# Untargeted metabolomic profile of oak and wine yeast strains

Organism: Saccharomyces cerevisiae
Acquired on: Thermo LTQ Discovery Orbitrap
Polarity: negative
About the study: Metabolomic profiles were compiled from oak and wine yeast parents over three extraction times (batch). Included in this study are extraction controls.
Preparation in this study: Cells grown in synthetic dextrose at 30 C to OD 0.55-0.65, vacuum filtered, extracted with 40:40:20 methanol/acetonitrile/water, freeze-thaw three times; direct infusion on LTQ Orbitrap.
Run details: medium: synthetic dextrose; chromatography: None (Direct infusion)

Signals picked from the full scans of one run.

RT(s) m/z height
34 326.611 2.0e5
34 654.458 1.9e5
34 163.665 6.3e4
34 72.752 6.2e4
34 72.746 5.4e4
34 72.743 5.1e4
34 163.673 1.1e5
34 72.739 9.1e4
34 163.683 8.8e4
34 163.688 8.4e4
34 72.741 6.1e4
34 163.719 6.1e4
34 72.771 4.3e4
35 654.799 4.9e5
35 654.732 4.0e5
35 654.566 2.0e5
35 163.659 1.2e5
35 163.695 8.5e4
35 163.669 8.2e4
35 72.757 5.9e4
35 72.731 4.9e4
35 327.301 4.1e4
35 163.618 3.7e4
35 94.981 2.7e4
36 72.750 7.0e4
36 163.725 6.8e4
36 163.632 6.6e4
36 163.740 5.1e4
36 654.641 3.1e5
36 326.650 1.2e5
36 163.656 6.4e4
36 72.709 3.4e4
36 163.596 3.4e4
37 72.754 6.4e4
37 654.419 2.8e5
37 163.621 8.0e4
37 163.647 7.4e4
37 163.574 7.1e4
37 72.711 6.6e4
37 72.728 5.2e4
37 72.735 4.9e4
37 72.726 3.8e4
37 72.724 3.8e4
37 163.628 3.7e4
37 125.025 2.9e4
38 654.398 1.0e5
38 72.756 4.1e4
38 654.096 3.4e4
38 171.139 2.3e4
38 81.657 2.2e4
38 655.117 3.0e5
38 655.331 2.5e5
38 655.433 2.1e5
38 72.810 5.0e4
39 654.980 3.4e5
39 654.627 2.9e5
39 163.636 7.5e4
39 72.748 6.3e4
39 72.734 6.3e4
39 72.736 5.5e4
39 72.732 4.9e4
39 72.758 4.9e4
39 163.611 4.0e4
39 72.730 3.6e4
39 163.607 3.0e4
39 196.323 2.7e4
39 321.177 2.5e4
39 72.761 7.0e4
39 72.801 4.4e4
40 654.928 3.2e5
40 655.298 2.6e5
40 163.791 8.7e4
40 163.857 6.7e4
40 163.848 4.8e4
40 199.170 3.1e4
40 655.235 2.9e5
40 655.395 2.9e5
40 195.584 4.3e4
41 163.801 5.6e4
41 699.711 4.0e4
41 72.837 3.1e4
41 326.612 2.1e5
41 163.709 1.1e5
41 654.332 7.4e4
41 419.505 3.6e4
41 78.959 3.0e4
42 654.636 3.2e5
42 326.609 1.9e5
42 654.513 1.2e5
43 163.836 5.4e4
43 654.613 1.4e5
43 163.732 1.3e5
44 654.836 4.5e5
